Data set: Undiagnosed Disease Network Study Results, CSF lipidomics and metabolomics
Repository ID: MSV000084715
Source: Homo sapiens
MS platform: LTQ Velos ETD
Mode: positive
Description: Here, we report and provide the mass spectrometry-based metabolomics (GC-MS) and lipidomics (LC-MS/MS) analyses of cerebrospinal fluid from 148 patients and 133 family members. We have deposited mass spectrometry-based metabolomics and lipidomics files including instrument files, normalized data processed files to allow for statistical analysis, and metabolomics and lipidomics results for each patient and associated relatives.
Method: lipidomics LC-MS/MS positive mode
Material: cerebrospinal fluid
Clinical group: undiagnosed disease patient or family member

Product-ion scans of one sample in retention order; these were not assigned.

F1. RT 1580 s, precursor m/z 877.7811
(756.5220,4%), (712.5494,16%), (711.5086,5%), (694.5447,10%), (693.5019,8%), (683.4386,40%), (668.4467,9%), (665.5203,7%), (599.4596,21%), (572.4741,13%), (523.4266,100%), (522.5280,7%), (469.2944,41%), (453.2999,71%), (451.2593,12%), (425.3029,22%), (424.3055,10%), (423.3068,20%)

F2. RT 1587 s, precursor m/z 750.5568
(733.5286,47%), (732.5401,100%), (731.6650,13%), (715.4564,42%), (714.4733,22%), (703.8395,11%), (692.4257,14%), (691.4136,12%), (690.4291,19%), (689.7254,18%), (687.6191,18%), (665.3544,14%), (663.3344,15%), (623.3179,10%), (494.3027,13%), (390.2153,30%), (387.1868,10%), (364.1829,17%)

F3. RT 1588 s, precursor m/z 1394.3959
(1377.9795,8%), (1376.9587,61%), (1376.0604,100%), (1350.9785,8%), (1337.1548,17%), (1334.2496,33%), (1332.8561,9%), (1328.5422,9%), (1320.2325,10%), (1318.3140,19%), (1308.9895,11%), (1204.6846,10%), (1202.2284,9%), (1193.9517,11%), (989.7212,15%), (955.8275,16%), (933.0387,8%), (790.0436,14%)

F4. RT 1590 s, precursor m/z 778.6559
(761.5582,25%), (760.5881,10%), (743.5574,100%), (731.5089,6%)

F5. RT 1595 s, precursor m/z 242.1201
(225.1402,40%), (224.0858,100%), (206.9802,10%), (205.9317,10%), (199.9612,45%), (198.1275,15%), (197.0771,11%), (196.2329,14%), (184.0764,8%), (183.0136,22%), (181.9669,96%), (180.2176,8%), (169.0901,24%), (156.0872,11%), (152.9933,7%), (130.9104,6%), (123.0296,7%), (98.0770,14%)

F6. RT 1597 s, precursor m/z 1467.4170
(1451.1707,56%), (1449.8652,70%), (1448.9749,100%), (1416.8911,32%), (1414.3715,27%), (1407.8644,46%), (1406.8035,10%), (1403.1290,23%), (1323.3761,38%), (1293.1990,14%), (1246.2946,15%), (1195.3108,12%), (1137.9604,27%), (1134.1270,25%), (1073.4609,22%), (1006.9800,12%), (642.4338,22%), (407.0784,20%)

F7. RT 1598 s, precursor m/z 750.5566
(741.0911,9%), (733.5268,37%), (732.5490,100%), (731.6282,26%), (723.7151,10%), (715.5799,22%), (714.7396,16%), (706.5358,12%), (704.6232,9%), (692.4727,17%), (691.5840,11%), (690.6104,30%), (663.4976,19%), (662.4818,14%), (633.8278,10%), (614.3372,14%), (364.2022,15%), (338.2980,19%)

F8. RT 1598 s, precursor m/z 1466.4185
(1449.1034,31%), (1448.0955,100%), (1420.0325,20%), (1407.1545,38%), (1406.1128,50%), (1392.1125,28%), (1342.1835,11%), (1296.2098,17%), (1284.3682,12%), (1278.9081,12%), (1254.2284,12%), (1244.1166,11%), (1164.1112,15%), (1124.9668,19%), (1119.2239,14%), (1007.9763,11%), (839.8352,17%), (451.0844,16%)

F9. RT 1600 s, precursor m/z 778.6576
(716.7517,6%), (599.3080,6%), (572.1293,6%), (544.7051,6%), (320.9352,7%), (313.0776,6%), (271.0464,18%), (255.0535,23%), (253.0380,47%), (239.0582,51%), (237.0427,100%), (227.0225,15%), (225.0075,17%), (221.0477,73%), (209.0110,28%), (193.0169,12%), (135.1156,6%), (95.0856,10%)

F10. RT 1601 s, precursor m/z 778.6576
(761.5061,24%), (760.6695,13%), (743.5141,100%), (742.8987,12%), (731.4154,7%)

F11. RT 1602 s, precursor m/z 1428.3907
(1411.1466,68%), (1410.0541,100%), (1368.0038,35%), (504.0250,41%), (502.9851,38%), (432.1036,42%), (431.1219,62%), (430.1977,92%), (429.0783,75%), (358.9687,18%), (357.0289,74%), (356.0257,52%), (355.0422,75%), (343.0723,36%), (341.8659,19%), (341.0255,46%), (326.9995,22%), (324.9356,36%)

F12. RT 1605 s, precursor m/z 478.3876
(461.2471,50%), (460.3342,100%), (443.2415,15%), (442.3381,10%), (421.2150,8%), (420.3170,21%), (419.2441,23%), (418.4065,22%), (417.6941,12%), (405.2802,12%), (404.2073,16%), (393.2081,13%), (391.2441,14%), (365.1914,12%), (349.1509,18%), (347.1643,13%), (343.1483,19%), (297.2300,12%)

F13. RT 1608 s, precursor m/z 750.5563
(750.5652,100%), (742.5360,4%), (741.8859,10%), (733.6447,14%), (732.6117,32%), (731.7971,15%), (715.5858,15%), (714.3886,12%), (705.7957,8%), (692.5065,10%), (690.3804,16%), (674.4125,5%), (665.3240,13%), (663.5182,10%), (602.4897,4%), (507.3942,4%), (494.3096,5%), (364.3796,5%)

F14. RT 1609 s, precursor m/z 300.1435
(283.2435,27%), (282.2530,100%), (259.0852,10%), (255.2121,12%), (254.0139,18%), (240.2393,40%), (225.2590,16%), (219.9769,17%), (215.0511,12%), (209.1379,9%), (195.1129,6%), (191.1225,12%), (187.1139,21%), (169.0896,13%), (123.0076,9%), (122.0717,7%), (114.0360,27%), (111.9917,7%)

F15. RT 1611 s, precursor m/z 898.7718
(881.7719,100%), (881.0300,15%), (863.7435,8%), (722.6332,3%), (711.6017,4%), (708.5988,3%), (603.5541,13%), (602.5647,12%), (601.5427,23%), (600.5222,20%), (599.5039,21%), (598.4888,14%), (597.5293,5%), (551.5135,26%), (483.4203,4%), (467.3578,8%), (465.3577,4%), (453.3809,4%)

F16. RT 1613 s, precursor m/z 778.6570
(692.0045,6%), (616.6777,6%), (271.0468,13%), (255.0527,23%), (253.0372,44%), (239.0580,52%), (237.0426,100%), (227.0207,13%), (225.0073,13%), (221.0481,67%), (209.0116,21%), (193.0170,8%), (184.0723,15%), (151.1195,6%), (126.9267,7%), (99.0357,7%)

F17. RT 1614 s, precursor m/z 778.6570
(761.4621,24%), (760.4968,11%), (743.4615,100%), (731.4547,5%)

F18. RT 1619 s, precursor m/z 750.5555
(741.7479,14%), (733.6750,48%), (732.7527,100%), (732.1125,41%), (723.9332,21%), (718.6308,13%), (715.7457,14%), (713.6895,21%), (704.6793,23%), (703.6893,15%), (692.5651,41%), (690.5048,36%), (689.7460,16%), (687.6765,30%), (674.6659,13%), (665.4518,32%), (663.3869,34%), (618.6885,17%)

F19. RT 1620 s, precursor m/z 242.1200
(225.9437,8%), (225.1237,44%), (224.1769,100%), (207.1600,5%), (201.2282,7%), (200.1334,17%), (198.1381,9%), (182.9777,14%), (182.0182,85%), (181.1215,13%), (172.1514,7%), (169.0968,16%), (168.1797,10%), (151.9486,7%), (150.0660,7%), (145.1494,6%), (127.0439,7%), (98.0914,20%)

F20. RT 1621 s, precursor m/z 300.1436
(283.0601,69%), (282.2261,100%), (272.0073,77%), (265.9530,13%), (263.1155,25%), (254.0833,10%), (242.2389,15%), (240.7737,38%), (221.1837,37%), (209.0386,28%), (200.1371,24%), (169.1104,20%), (166.0890,11%), (160.1091,36%), (137.8536,15%), (135.0642,14%), (122.0538,25%), (114.0123,13%)

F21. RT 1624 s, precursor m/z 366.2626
(349.2187,48%), (348.1727,100%), (331.2908,11%), (330.2311,13%), (320.2550,9%), (309.1522,8%), (308.1413,8%), (307.0685,13%), (306.0190,34%), (288.2151,6%), (282.1450,7%), (279.0342,18%), (278.2475,7%), (265.0157,6%), (227.1675,6%), (194.0476,9%), (193.1000,10%), (137.0478,8%)

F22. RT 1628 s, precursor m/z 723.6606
(707.4619,4%), (706.5157,36%), (705.5694,100%), (665.5922,13%), (664.7405,8%), (663.5229,12%), (597.3232,4%), (593.3367,9%), (591.2086,5%), (575.3002,4%), (491.2833,4%), (422.3978,5%), (385.3007,32%), (369.3381,39%), (367.3813,28%), (311.2586,4%), (285.1845,4%), (255.2462,4%)

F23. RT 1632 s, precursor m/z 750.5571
(741.9108,13%), (733.6099,40%), (732.5967,100%), (731.7405,11%), (722.6368,17%), (716.5634,13%), (715.5963,41%), (714.6110,15%), (692.5775,30%), (691.3846,13%), (690.5359,43%), (687.6782,17%), (665.4532,11%), (664.7067,11%), (663.6050,44%), (532.3402,10%), (506.3625,11%), (309.3566,11%)

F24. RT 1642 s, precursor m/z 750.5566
(733.5615,26%), (732.4343,100%), (715.5823,19%), (714.7571,10%), (692.6718,7%), (691.9922,20%), (690.5314,16%), (689.7501,14%), (688.7782,5%), (687.6036,7%), (676.2056,8%), (665.2599,12%), (664.3409,7%), (663.5384,9%), (649.7251,6%), (614.3616,10%), (520.2810,6%), (506.3768,11%)

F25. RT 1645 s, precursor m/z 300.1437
(283.0190,100%), (282.2554,35%), (273.1200,9%), (265.2021,15%), (255.2552,9%), (254.0768,9%), (244.2141,20%), (242.2079,8%), (240.9430,15%), (240.1312,24%), (237.1080,13%), (223.1077,16%), (179.8644,11%), (171.0843,16%), (168.1384,13%), (139.9967,7%), (123.1668,15%), (113.9562,26%)

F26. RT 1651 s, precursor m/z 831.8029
(814.7509,9%), (572.5151,92%), (571.7142,100%), (570.7993,31%), (525.4686,31%), (524.5173,34%), (523.5206,11%)

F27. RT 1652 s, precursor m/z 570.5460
(496.4170,10%), (328.2240,14%), (299.1777,18%), (273.2070,12%), (272.2071,100%), (271.2924,5%), (254.2161,27%), (226.1304,6%), (225.1136,49%), (207.1390,5%), (163.0661,4%), (158.1017,4%), (151.0572,5%), (149.0335,6%), (137.0090,6%), (135.0248,11%), (123.0165,5%), (121.0225,4%)

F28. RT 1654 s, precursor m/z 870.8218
(853.6483,10%), (852.8962,100%), (851.7452,8%), (842.9055,15%), (835.9799,11%), (827.9518,7%), (824.7755,14%), (810.7042,11%), (783.0413,32%), (752.4471,6%), (712.1334,7%), (653.6647,7%), (624.9443,8%), (615.6021,8%), (537.4835,11%), (471.2253,8%), (444.2659,10%), (393.3580,13%)

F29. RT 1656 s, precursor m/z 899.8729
(883.7825,9%), (882.7347,100%), (881.6677,43%), (863.7863,27%), (858.7922,12%), (839.9919,9%), (837.8627,7%), (725.6973,10%), (657.6630,8%), (626.5913,7%), (617.5234,6%), (600.7213,33%), (599.7097,7%), (597.5737,9%), (578.4437,64%), (577.5998,41%), (547.5829,9%), (524.7619,7%)

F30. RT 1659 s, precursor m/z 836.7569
(594.4746,57%), (593.4993,100%), (592.5198,39%), (572.4881,7%), (571.4958,12%), (570.5174,5%), (547.4148,16%), (546.4203,31%), (545.4268,15%), (524.4454,4%)

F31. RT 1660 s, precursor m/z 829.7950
(813.7272,7%), (571.5142,100%), (570.5453,48%), (524.4285,36%), (523.4504,22%)

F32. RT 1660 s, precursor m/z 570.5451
(496.5033,9%), (328.3559,17%), (299.2917,21%), (272.3061,100%), (254.3021,25%), (226.1148,3%), (225.1916,58%), (207.1957,5%), (151.1596,3%), (149.0571,5%), (137.0687,4%), (134.9799,9%), (125.0821,3%), (123.0814,6%), (121.1095,5%)

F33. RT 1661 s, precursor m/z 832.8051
(815.7642,13%), (591.6129,4%), (573.5168,85%), (572.5432,100%), (571.5614,52%), (570.5950,13%), (526.4559,28%), (525.4706,40%), (524.4715,22%), (523.4800,7%)

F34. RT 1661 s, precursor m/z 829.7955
(570.5469,100%), (523.4713,45%), (299.2577,3%), (272.2962,8%), (225.2211,11%), (123.1167,3%), (109.1008,5%), (95.0852,6%)

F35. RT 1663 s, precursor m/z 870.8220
(853.7436,65%), (852.8724,100%), (851.7427,21%), (825.6481,32%), (824.6370,16%), (822.6828,19%), (811.8027,19%), (810.8170,33%), (809.8051,13%), (782.4612,23%), (741.0939,21%), (663.3377,15%), (597.5928,24%), (517.2763,16%), (425.3734,12%), (411.3655,22%), (399.0466,12%), (194.1818,15%)

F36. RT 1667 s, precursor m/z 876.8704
(859.7160,12%), (617.5663,45%), (571.4181,4%), (570.4194,100%)

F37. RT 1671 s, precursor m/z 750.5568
(733.6058,22%), (732.5176,100%), (723.4382,8%), (715.6313,25%), (714.4974,14%), (704.4677,8%), (692.4415,21%), (691.3027,10%), (690.5261,31%), (686.9340,8%), (665.4023,10%), (663.4703,25%), (620.3970,11%), (618.3826,9%), (606.2144,7%), (560.5143,10%), (390.2145,9%), (365.2348,10%)

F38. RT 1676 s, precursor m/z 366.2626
(349.2896,83%), (348.1277,100%), (338.2946,15%), (331.2126,14%), (330.2496,10%), (320.1737,10%), (309.2360,7%), (308.1525,21%), (307.1164,10%), (306.1852,21%), (282.2757,8%), (279.1191,20%), (268.3039,7%), (265.2306,7%), (252.2588,7%), (223.0609,8%), (164.1974,6%), (123.0512,8%)

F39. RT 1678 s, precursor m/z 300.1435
(283.2720,48%), (282.2913,100%), (259.2779,7%), (253.8082,8%), (252.1592,10%), (245.0979,15%), (243.7340,13%), (240.9811,11%), (240.2115,56%), (229.1849,16%), (212.1469,28%), (193.9242,10%), (187.0752,7%), (176.2261,12%), (167.1529,16%), (146.1548,9%), (137.1608,12%), (123.1449,18%)

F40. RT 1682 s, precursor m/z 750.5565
(734.8400,10%), (733.5251,70%), (732.4734,100%), (715.5833,23%), (714.8307,14%), (692.2820,27%), (691.3624,19%), (690.4957,22%), (689.2845,16%), (665.3050,12%), (663.5591,33%), (622.5030,11%), (620.3073,14%), (520.3792,13%), (505.8748,11%), (453.3086,11%), (390.2184,12%), (379.2356,14%)

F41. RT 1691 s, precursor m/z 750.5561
(741.0061,10%), (733.5151,22%), (732.5984,36%), (731.8654,10%), (715.5554,15%), (714.4777,16%), (693.3548,6%), (692.3737,15%), (690.4271,16%), (687.3760,14%), (678.5111,100%), (676.3378,7%), (665.4518,6%), (664.6397,6%), (663.4757,15%), (614.3550,8%), (382.1494,6%), (349.0562,7%)

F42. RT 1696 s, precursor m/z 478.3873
(461.2444,67%), (460.3170,100%), (443.2581,8%), (442.2003,7%), (421.2190,8%), (420.2512,19%), (419.3089,23%), (418.4215,17%), (417.7128,12%), (405.2032,21%), (404.2085,16%), (391.1803,17%), (349.2272,14%), (348.2332,8%), (347.2146,11%), (343.0910,18%), (297.1799,13%), (241.0721,13%)

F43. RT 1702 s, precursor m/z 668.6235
(660.4590,10%), (659.4958,9%), (651.5375,38%), (650.5827,44%), (633.4600,23%), (625.4219,9%), (611.3127,7%), (610.2770,7%), (609.5798,9%), (608.7164,8%), (395.3195,9%), (371.2686,100%), (370.3265,93%), (369.3240,59%), (311.3157,15%), (309.2432,7%), (283.3084,15%), (251.2934,7%)

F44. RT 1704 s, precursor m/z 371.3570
(371.3580,100%), (289.2800,1%), (275.2632,1%), (274.2625,1%), (260.2451,1%), (258.2284,1%), (244.2147,1%), (216.1841,1%), (190.1672,1%), (176.1511,1%), (162.1350,1%), (161.1329,1%), (150.1350,1%), (148.1199,1%), (147.1167,1%), (136.1203,1%), (135.1168,1%), (95.0854,1%)

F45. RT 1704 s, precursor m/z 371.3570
(289.3020,65%), (288.2578,58%), (274.2507,54%), (260.2385,75%), (259.2250,71%), (258.1904,52%), (245.1955,77%), (244.1866,100%), (234.2147,72%), (230.2090,48%), (216.1889,59%), (204.1958,54%), (190.1391,55%), (162.0683,75%), (161.0764,51%), (148.0657,42%), (147.0370,42%), (136.0561,48%)

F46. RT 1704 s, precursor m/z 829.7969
(570.5471,100%), (523.4715,46%), (299.2576,3%), (272.2964,9%), (225.2212,10%), (123.1168,4%), (109.1010,5%), (95.0853,9%)

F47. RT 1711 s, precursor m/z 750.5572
(743.3671,16%), (733.5239,39%), (732.5303,100%), (731.6672,22%), (715.5656,20%), (714.8841,13%), (713.7071,17%), (692.2934,51%), (690.4919,36%), (689.7928,21%), (676.4573,12%), (665.3496,28%), (663.3528,31%), (636.2933,12%), (620.2263,19%), (614.0696,13%), (593.3649,11%), (381.2665,33%)

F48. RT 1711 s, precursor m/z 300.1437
(300.1419,100%), (283.2377,60%), (282.1917,47%), (272.2021,7%), (264.2596,12%), (244.2114,10%), (241.0544,20%), (240.2516,45%), (227.1861,8%), (212.1263,8%), (197.8081,7%), (188.0940,13%), (170.1565,8%), (167.0898,16%), (152.0643,20%), (127.0217,8%), (114.0199,8%), (97.0994,7%)

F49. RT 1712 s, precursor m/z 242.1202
(225.1818,38%), (224.0803,100%), (214.1830,5%), (207.2202,16%), (206.1652,13%), (200.1167,17%), (198.9130,6%), (196.1255,10%), (195.1202,8%), (185.1395,7%), (184.0966,12%), (183.0221,21%), (182.0282,61%), (179.0180,4%), (169.1338,29%), (168.1639,6%), (121.0430,5%), (98.0466,6%)

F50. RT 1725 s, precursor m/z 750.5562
(741.0962,14%), (733.5751,11%), (732.6088,100%), (731.7531,32%), (730.0883,16%), (715.6201,20%), (714.7526,17%), (705.7305,12%), (703.8992,12%), (692.5096,69%), (691.1981,11%), (673.8831,13%), (665.0629,23%), (663.5356,21%), (614.5201,17%), (560.7380,13%), (529.2806,12%), (504.4417,14%)

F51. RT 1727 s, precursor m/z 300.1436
(283.0940,71%), (282.2104,100%), (258.8568,16%), (257.1113,22%), (245.1707,32%), (243.1533,27%), (240.1162,87%), (236.0927,26%), (223.1638,32%), (192.0624,18%), (185.0493,16%), (180.9855,36%), (171.0349,24%), (168.0109,34%), (123.1656,17%), (95.1296,24%), (83.9404,21%), (80.9625,16%)

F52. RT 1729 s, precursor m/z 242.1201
(225.1632,21%), (224.2232,93%), (223.2545,5%), (214.1741,9%), (206.2110,14%), (200.1349,24%), (196.2145,15%), (189.0136,5%), (183.0399,27%), (182.0512,100%), (180.1414,9%), (169.1082,23%), (166.0314,5%), (165.0638,9%), (154.0257,8%), (139.0629,5%), (106.0448,7%), (98.0865,13%)

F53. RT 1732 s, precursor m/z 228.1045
(211.1199,100%), (210.2151,73%), (193.1540,30%), (192.1300,27%), (191.2376,6%), (190.1894,5%), (187.0118,12%), (186.1687,18%), (182.1742,18%), (170.0613,36%), (169.1740,25%), (168.1028,33%), (151.1564,6%), (140.1007,6%), (133.9922,4%), (133.0644,8%), (112.1008,4%), (100.0842,4%)

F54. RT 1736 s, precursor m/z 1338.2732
(1321.0326,42%), (1320.2029,55%), (1319.0396,25%), (1279.6298,24%), (1248.9537,25%), (1200.1681,14%), (1158.3175,15%), (1131.6824,25%), (1084.9503,21%), (1033.3298,46%), (1028.0732,31%), (968.8148,12%), (956.7940,15%), (889.9767,22%), (680.7499,100%), (679.3241,17%), (614.9542,27%), (475.3985,26%)

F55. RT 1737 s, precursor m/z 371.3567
(289.2835,60%), (288.2607,57%), (275.2511,42%), (274.2557,47%), (261.3166,45%), (260.2372,66%), (259.2245,55%), (258.2502,45%), (245.2048,53%), (244.2075,100%), (243.1619,41%), (234.2419,54%), (216.1555,44%), (204.1754,48%), (190.1937,39%), (162.1132,61%), (148.1146,41%), (136.0744,53%)

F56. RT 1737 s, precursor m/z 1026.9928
(818.7565,4%), (764.7194,8%), (750.7680,12%), (738.6970,24%), (737.6860,46%), (737.0354,4%), (724.6729,8%), (723.6494,8%), (710.7379,9%), (697.6449,12%), (696.6754,13%), (670.7434,7%), (658.6780,51%), (656.6487,17%), (644.6996,6%), (370.3212,8%), (369.3469,100%), (367.4074,5%)

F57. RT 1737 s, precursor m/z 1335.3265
(1317.9552,79%), (1317.0299,63%), (1303.1830,12%), (1299.4393,18%), (1289.4790,36%), (1286.6207,40%), (1282.1892,31%), (1281.1753,32%), (1277.3188,39%), (1275.3436,40%), (1273.4756,100%), (1264.0713,21%), (1244.7632,42%), (995.6685,29%), (797.5068,6%), (700.4592,10%), (675.6373,30%), (434.2480,20%)

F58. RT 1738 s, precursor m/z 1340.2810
(1324.2288,42%), (1322.7836,43%), (1322.1510,66%), (1311.5094,33%), (1310.0858,70%), (1293.8434,41%), (1290.9797,54%), (1290.3358,62%), (1280.7045,52%), (1180.2076,52%), (1087.7738,29%), (1085.8696,36%), (1074.2115,50%), (1025.7506,52%), (936.0970,48%), (908.5596,28%), (813.7844,36%), (565.5222,100%)

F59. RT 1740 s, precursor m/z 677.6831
(661.4395,64%), (660.4154,52%), (659.3885,37%), (643.5243,9%), (631.6225,16%), (622.3679,9%), (617.4203,27%), (589.2531,20%), (575.3256,9%), (546.5826,9%), (519.1588,8%), (473.2563,11%), (371.3257,33%), (370.3148,100%), (369.3424,34%), (357.1604,11%), (341.2088,16%), (310.2098,28%)

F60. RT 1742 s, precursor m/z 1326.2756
(1321.4156,58%), (1308.7990,60%), (1308.0933,100%), (1296.0291,51%), (1283.9891,40%), (1273.1884,27%), (1269.0256,31%), (1266.1128,51%), (1226.5592,50%), (1196.0465,47%), (1194.9928,39%), (1193.7375,40%), (1150.1465,68%), (1053.4043,28%), (983.9252,33%), (979.7697,24%), (852.9843,23%), (388.3632,22%)

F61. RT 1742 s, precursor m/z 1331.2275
(1314.0729,100%), (1313.1823,94%), (1312.3268,55%), (1300.4751,39%), (1287.2068,46%), (1285.9698,83%), (1275.7106,79%), (1270.6411,80%), (1243.4010,43%), (1218.2915,39%), (1215.4119,56%), (1087.1442,32%), (968.6548,61%), (962.1748,44%), (820.5502,33%), (784.5114,55%), (596.4116,38%), (377.2576,58%)

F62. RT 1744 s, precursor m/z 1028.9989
(1010.7624,25%), (998.7863,100%), (968.7429,10%), (758.5450,11%), (740.6973,16%), (739.5667,33%), (738.5680,21%), (725.6705,15%), (699.6780,16%), (698.6940,25%), (697.5984,10%), (660.5912,15%), (659.5564,51%), (658.7072,29%), (657.5302,16%), (371.2193,25%), (370.2587,77%), (369.2621,66%)

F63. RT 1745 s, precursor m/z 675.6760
(658.4464,7%), (657.6156,48%), (639.5952,8%), (615.3832,13%), (602.3210,10%), (599.3304,8%), (526.2279,7%), (524.1972,7%), (456.2891,7%), (439.4070,7%), (370.4086,9%), (369.2981,100%), (347.2295,7%), (307.3446,11%), (306.2668,72%), (305.3274,24%), (287.6919,8%), (180.9984,8%)

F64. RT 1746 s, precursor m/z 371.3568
(289.2545,73%), (288.2647,56%), (261.2490,60%), (260.2306,73%), (259.1748,77%), (258.1832,65%), (245.2151,97%), (244.1838,100%), (235.1962,59%), (234.1748,81%), (216.1427,60%), (204.2099,52%), (190.1026,63%), (163.0750,53%), (162.0744,100%), (148.0465,61%), (136.0244,63%), (135.1707,52%)

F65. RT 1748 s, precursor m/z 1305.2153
(1305.2253,100%), (1287.9471,47%), (1287.0206,80%), (1286.3032,7%), (1269.9736,10%), (1268.7220,7%), (1261.3864,6%), (1246.9459,16%), (1245.1128,26%), (1231.1113,7%), (1217.2371,6%), (1213.2466,7%), (1191.4166,9%), (1190.0537,6%), (1168.8503,7%), (1119.9474,7%), (956.8880,15%), (912.0554,10%)

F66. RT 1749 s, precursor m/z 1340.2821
(1322.9623,53%), (1321.9426,100%), (1321.0112,38%), (1310.8954,21%), (1310.0413,39%), (1303.8925,39%), (1291.1692,21%), (1282.3528,28%), (1280.0966,62%), (1279.3441,22%), (1278.2755,26%), (1237.8878,20%), (1207.9794,32%), (1203.9666,26%), (1109.0559,27%), (1051.5300,29%), (1019.8082,25%), (865.5444,19%)

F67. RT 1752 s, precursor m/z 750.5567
(733.5389,32%), (732.5994,100%), (731.5835,21%), (714.6534,17%), (692.1575,51%), (690.3707,55%), (676.4545,17%), (665.1924,27%), (664.3989,11%), (663.4136,26%), (662.5848,21%), (636.4568,9%), (632.4299,12%), (620.4249,18%), (614.1116,12%), (590.3563,11%), (586.2927,16%), (522.2389,8%)

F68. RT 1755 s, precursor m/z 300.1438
(283.2182,100%), (282.2272,63%), (264.2579,19%), (258.0810,43%), (254.1436,36%), (245.0866,28%), (241.1383,19%), (240.0613,74%), (238.2540,7%), (213.8357,24%), (195.9209,13%), (180.1540,6%), (170.1727,21%), (166.1757,18%), (134.9912,18%), (123.1048,8%), (114.1070,6%), (99.1098,9%)

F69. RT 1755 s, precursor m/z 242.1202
(225.1866,31%), (224.2117,99%), (214.2030,6%), (199.8437,16%), (196.2224,11%), (195.1672,4%), (184.0609,15%), (183.1932,24%), (181.9955,100%), (178.9966,4%), (172.2233,7%), (170.0239,4%), (169.1352,46%), (166.0953,4%), (156.0036,6%), (123.1279,6%), (109.0582,6%), (98.0996,12%)

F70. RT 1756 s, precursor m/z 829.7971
(570.5471,100%), (523.4716,45%), (272.2963,8%), (225.2213,11%), (135.1167,3%), (123.1168,3%), (109.1011,5%), (95.0853,7%)

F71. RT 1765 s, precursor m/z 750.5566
(733.6212,32%), (732.6808,100%), (731.6766,14%), (723.7573,14%), (715.4060,22%), (693.3474,24%), (692.4212,56%), (691.2897,17%), (690.5334,44%), (683.9425,14%), (665.3255,30%), (663.5100,33%), (646.4375,14%), (636.2259,13%), (615.1860,24%), (614.2384,32%), (589.1885,14%), (270.9922,13%)

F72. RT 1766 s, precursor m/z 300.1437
(291.1677,36%), (283.1198,79%), (282.1609,100%), (264.0652,26%), (254.1781,16%), (245.1761,43%), (243.0891,27%), (240.1416,20%), (226.2091,32%), (224.1096,14%), (210.1665,18%), (199.0487,38%), (187.1079,27%), (184.8909,25%), (152.1294,21%), (129.0667,29%), (114.1357,63%), (102.0705,20%)

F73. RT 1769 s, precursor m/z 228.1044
(211.0229,53%), (210.0912,100%), (200.0710,9%), (193.1416,52%), (192.1560,41%), (186.9948,22%), (186.0356,31%), (182.1170,31%), (175.1146,28%), (170.0362,47%), (169.1372,25%), (168.1214,50%), (156.1337,7%), (147.0920,8%), (133.1423,7%), (127.0993,7%), (112.1418,5%), (109.9320,6%)

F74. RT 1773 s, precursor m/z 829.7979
(570.5466,100%), (523.4713,43%), (299.2569,3%), (272.2966,8%), (225.2210,11%), (123.1167,4%), (109.1009,5%), (95.0852,8%)
